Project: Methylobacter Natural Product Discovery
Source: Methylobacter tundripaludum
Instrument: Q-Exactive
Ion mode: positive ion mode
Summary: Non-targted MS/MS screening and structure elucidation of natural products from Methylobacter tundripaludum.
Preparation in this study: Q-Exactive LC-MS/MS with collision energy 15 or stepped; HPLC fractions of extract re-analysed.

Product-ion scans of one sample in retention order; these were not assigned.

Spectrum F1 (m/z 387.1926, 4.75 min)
331.1298 (999), 387.1928 (604), 175.0153 (496), 83.0492 (128), 275.0673 (106), 71.0493 (73), 231.0778 (70), 57.0703 (65), 101.0596 (56), 227.0466 (30)

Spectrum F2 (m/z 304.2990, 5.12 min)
304.2989 (999), 91.0541 (276), 212.2371 (141), 58.0655 (92)

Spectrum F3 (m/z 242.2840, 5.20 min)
242.2842 (999), 57.0703 (264), 71.0858 (200), 85.1013 (132)

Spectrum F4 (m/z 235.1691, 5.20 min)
235.1692 (999), 179.1066 (168), 57.0703 (114), 123.0440 (9)

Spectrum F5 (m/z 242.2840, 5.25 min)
242.2840 (999), 57.0703 (192), 71.0858 (168), 85.1012 (111)

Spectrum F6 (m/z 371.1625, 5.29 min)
371.1627 (999), 330.2099 (22), 268.2633 (17), 325.2125 (14), 330.2007 (14), 353.2695 (14), 310.3099 (14), 216.1886 (14), 279.2762 (13), 270.1970 (13), 87.0441 (13), 333.9087 (12), 116.1162 (12), 342.2769 (12)

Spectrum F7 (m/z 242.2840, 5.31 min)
242.2841 (999), 57.0703 (210), 71.0858 (160), 85.1012 (110)

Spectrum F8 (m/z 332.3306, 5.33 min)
332.3307 (999), 91.0542 (322), 240.2684 (160), 58.0655 (112)

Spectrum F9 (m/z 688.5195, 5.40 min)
89.0597 (999), 133.0858 (680), 688.5204 (600), 503.3055 (172), 177.1120 (162), 87.0440 (108), 57.0703 (50), 71.0858 (23), 447.3466 (23), 107.0702 (23), 131.0702 (21), 85.1012 (21), 73.0650 (20)

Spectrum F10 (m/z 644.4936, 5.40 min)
89.0597 (999), 133.0858 (690), 644.4943 (651), 459.2798 (272), 177.1121 (137), 87.0440 (74), 447.3463 (39), 627.4681 (36), 71.0858 (29), 130.0862 (28), 131.0702 (22)

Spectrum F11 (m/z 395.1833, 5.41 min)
395.1839 (999), 354.1804 (61), 349.2348 (35), 372.1908 (32), 147.1169 (19), 354.2124 (18), 354.3733 (18), 359.1702 (17), 244.3098 (16), 280.3241 (16), 272.0521 (16), 297.7970 (15), 144.1355 (15), 91.9279 (15)

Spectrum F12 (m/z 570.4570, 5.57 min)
89.0597 (999), 570.4578 (779), 133.0859 (509), 71.0858 (280), 57.0703 (259), 553.4309 (242), 85.1013 (183), 177.1122 (140), 117.0910 (59), 87.0441 (56), 73.0650 (55), 371.2277 (52), 447.3469 (48), 97.1012 (38)

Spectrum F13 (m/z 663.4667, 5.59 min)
495.2659 (999), 439.2035 (444), 551.3286 (396), 383.1410 (393), 607.3917 (280), 327.0778 (279), 57.0703 (192), 147.1167 (32), 251.0465 (30)

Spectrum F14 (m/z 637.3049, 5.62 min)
637.3060 (999), 581.2432 (488), 337.0234 (370), 525.1803 (286), 57.0704 (245), 147.1169 (205), 393.0865 (152), 83.0493 (147), 239.0468 (74), 469.1178 (71), 141.0699 (30), 91.0542 (26), 159.0805 (25), 227.0469 (24)

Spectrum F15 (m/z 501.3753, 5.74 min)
501.3756 (999), 455.3499 (17), 302.3166 (13), 63.0222 (13), 134.0442 (13), 322.1407 (13), 465.3328 (12), 308.1833 (12), 443.3246 (12), 279.8894 (12), 179.1230 (12), 235.2614 (11), 149.8622 (11), 384.2314 (11)

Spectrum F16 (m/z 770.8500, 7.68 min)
226.9515 (999), 158.9641 (570), 90.9766 (507), 362.9264 (136), 498.9008 (134), 430.9136 (112), 566.8884 (54), 634.8762 (29), 294.9381 (29)

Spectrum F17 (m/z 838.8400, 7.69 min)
226.9515 (999), 158.9641 (613), 90.9766 (477), 362.9263 (175), 430.9134 (89), 566.8884 (78), 294.9380 (49), 702.8630 (26), 498.9005 (22), 634.8763 (20)

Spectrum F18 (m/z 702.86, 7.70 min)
226.9514 (999), 158.9640 (547), 90.9766 (543), 430.9136 (321), 362.9263 (85), 566.8885 (56), 498.9008 (54), 294.9381 (26)

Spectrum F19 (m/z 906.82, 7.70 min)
226.9514 (999), 158.9640 (531), 90.9766 (412), 362.9262 (180), 430.9135 (81), 634.8759 (53), 294.9380 (44), 498.9007 (43), 566.8886 (29)

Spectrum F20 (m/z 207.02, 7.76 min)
115.9640 (999), 133.9745 (426), 156.9906 (249), 184.0014 (200), 165.9909 (122), 207.0174 (81), 116.9718 (55), 138.9799 (25)
